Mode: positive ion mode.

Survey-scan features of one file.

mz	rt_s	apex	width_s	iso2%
574.523	900	3.1e1	7	-
636.645	900	2.9e1	6	-
595.589	900	2.5e1	13	-
616.395	900	2.4e1	16	-
651.660	900	1.6e1	6	-
648.435	900	9.1e0	3	-
554.565	900	4.8e1	4	-
482.460	900	4.2e1	11	-
498.490	900	3.7e1	8	-
480.454	900	3.7e1	5	-
640.550	900	1.5e1	5	-
480.447	901	3.7e1	7	-
522.488	901	5.2e1	3	-
596.592	901	3.8e1	5	-
560.508	901	3.6e1	3	-
648.629	901	3.4e1	6	-
582.585	901	3.3e1	3	-
115.966	901	3.3e1	4	-
453.784	901	2.5e1	7	-
468.444	901	2.5e1	3	-
100.958	901	1.8e1	9	-
337.154	901	1.6e1	5	-
592.566	902	5.4e1	18	-
580.572	902	4.6e1	9	-
632.604	902	3.3e1	6	-
511.498	902	2.5e1	5	-
672.656	902	2.1e1	6	-
467.429	902	1.1e1	5	-
536.514	902	5.4e1	4	-
494.468	902	4.6e1	4	-
602.543	902	2.6e1	7	-
567.561	902	2.4e1	4	-
555.567	902	2.0e1	5	-
146.978	902	1.9e1	3	-
605.570	902	1.6e1	3	-
165.987	903	4.4e1	8	-
610.619	903	3.4e1	3	-
616.560	903	3.1e1	9	-
487.374	903	1.7e1	3	-
167.984	903	1.6e1	10	-
594.589	903	5.1e1	10	-
507.265	903	3.9e1	6	-
582.575	903	3.7e1	6	-
658.623	903	2.9e1	3	-
244.881	903	2.2e1	4	-
454.437	903	2.0e1	7	-
185.986	903	1.3e1	5	-
186.976	904	5.5e1	6	-
620.606	904	4.6e1	6	-
518.459	904	3.9e1	6	-
484.481	904	3.0e1	5	-
466.438	904	2.6e1	5	-
544.490	904	2.2e1	3	-
589.546	904	2.0e1	6	-
673.655	904	1.6e1	3	-
124.963	904	1.5e1	11	-
563.526	904	3.2e1	3	-
638.653	904	3.0e1	4	-
664.662	904	2.7e1	11	-
483.480	904	1.6e1	3	-
481.443	904	1.4e1	3	-
737.447	904	1.1e1	3	-
576.544	905	4.6e1	17	-
546.487	905	4.5e1	5	-
521.485	905	2.4e1	5	-
672.620	905	1.9e1	5	-
688.672	905	1.9e1	7	-
354.927	905	9.1e0	7	-
534.497	905	6.8e1	4	-
566.561	905	5.7e1	4	-
532.480	905	5.0e1	10	-
540.545	905	4.9e1	3	-
507.259	905	4.2e1	6	-
101.007	905	3.7e1	34	-
616.581	905	3.5e1	3	-
644.598	905	2.7e1	4	-
113.963	905	2.0e1	13	-
464.416	905	1.9e1	5	-
625.637	905	1.7e1	6	-
502.423	905	1.6e1	4	-
113.515	905	1.4e1	5	-
534.489	906	5.7e1	4	-
490.435	906	1.7e1	6	-
520.480	906	5.5e1	12	-
608.603	906	4.5e1	4	-
482.467	906	3.6e1	5	-
605.578	906	3.0e1	6	-
507.459	906	2.9e1	4	-
525.518	906	2.6e1	8	-
690.669	906	2.4e1	6	-
143.065	906	2.4e1	4	-
156.989	906	1.4e1	8	-
462.413	906	1.3e1	4	-
436.384	906	1.0e1	5	-
636.625	907	4.5e1	3	-
546.500	907	4.5e1	6	-
648.641	907	3.4e1	5	-
571.472	907	2.2e1	5	-
603.415	907	1.8e1	5	-
702.679	907	1.3e1	6	-
145.954	907	6.1e1	41	-
508.478	907	5.7e1	24	-
632.611	907	3.5e1	3	-
603.561	907	3.0e1	3	-
495.462	907	2.2e1	5	-
558.499	908	3.5e1	6	-
484.481	908	3.2e1	4	-
535.501	908	2.9e1	8	-
103.956	908	1.8e1	15	-
645.597	908	1.6e1	4	-
110.972	908	8.4e0	4	-
538.531	908	6.8e1	6	-
586.529	908	5.0e1	13	-
110.016	908	2.7e1	18	-
670.602	908	2.2e1	4	-
562.526	909	6.6e1	20	-
512.511	909	5.4e1	8	-
630.594	909	3.5e1	5	-
662.640	909	3.4e1	10	-
674.642	909	3.0e1	4	-
492.446	909	2.4e1	6	-
137.965	909	2.3e1	11	-
244.890	909	1.6e1	6	-
700.616	909	1.4e1	4	-
487.346	909	1.0e1	3	-
650.642	909	3.5e1	4	-
551.528	909	3.4e1	9	-
642.581	909	2.7e1	4	-
453.777	909	2.6e1	6	-
674.654	909	2.4e1	4	-
554.406	909	2.1e1	4	-
454.441	909	1.8e1	9	-
716.677	909	1.5e1	3	-
256.904	909	1.3e1	3	-
207.012	909	1.1e1	5	-
554.555	910	4.8e1	6	-
648.626	910	4.8e1	10	-
518.468	910	3.7e1	6	-
658.623	910	3.0e1	5	-
600.545	910	2.9e1	3	-
114.012	910	2.8e1	14	-
117.957	910	2.2e1	3	-
677.659	910	2.0e1	8	-
541.541	910	1.9e1	5	-
223.988	910	5.6e1	23	-
590.565	910	5.5e1	13	-
596.606	910	4.2e1	10	-
313.269	910	2.2e1	6	-
638.643	911	4.2e1	9	-
561.512	911	3.4e1	15	-
598.500	911	2.8e1	5	-
673.650	911	1.5e1	5	-
566.551	911	6.1e1	7	-
101.506	911	5.0e1	28	-
165.987	911	4.4e1	33	-
478.427	911	2.7e1	2	-
605.580	911	2.4e1	4	-
100.959	911	2.4e1	8	-
442.437	911	2.2e1	4	-
659.611	911	2.1e1	7	-
698.635	911	1.7e1	6	-
156.989	911	1.3e1	4	-
538.522	912	6.8e1	9	-
580.570	912	6.4e1	12	-
652.652	912	2.9e1	11	-
530.463	912	2.7e1	4	-
495.475	912	2.2e1	6	-
497.489	912	2.2e1	7	-
651.634	912	2.1e1	5	-
685.652	912	1.2e1	5	-
243.880	912	6.6e1	7	-
546.492	912	4.4e1	7	-
624.631	912	4.1e1	7	-
483.471	912	2.1e1	3	-
103.956	912	2.0e1	3	-
369.295	913	3.7e1	5	-
284.906	913	2.6e1	9	-
665.666	913	1.8e1	10	-
576.548	913	5.9e1	5	-
592.572	913	5.9e1	6	-
618.593	913	4.8e1	3	-
616.581	913	3.4e1	4	-
614.548	913	2.3e1	5	-
113.518	913	1.5e1	8	-
622.621	914	4.9e1	7	-
650.643	914	4.6e1	5	-
515.351	914	3.9e1	7	-
676.657	914	3.1e1	6	-
672.641	914	3.0e1	5	-
470.469	914	2.5e1	6	-
519.473	914	2.3e1	4	-
696.629	914	1.6e1	3	-
452.415	914	1.5e1	6	-
596.595	914	5.6e1	3	-
551.538	914	3.3e1	8	-
484.474	914	3.1e1	4	-
666.661	914	3.0e1	4	-
574.532	915	4.6e1	6	-
632.611	915	4.4e1	5	-
484.481	915	4.2e1	3	-
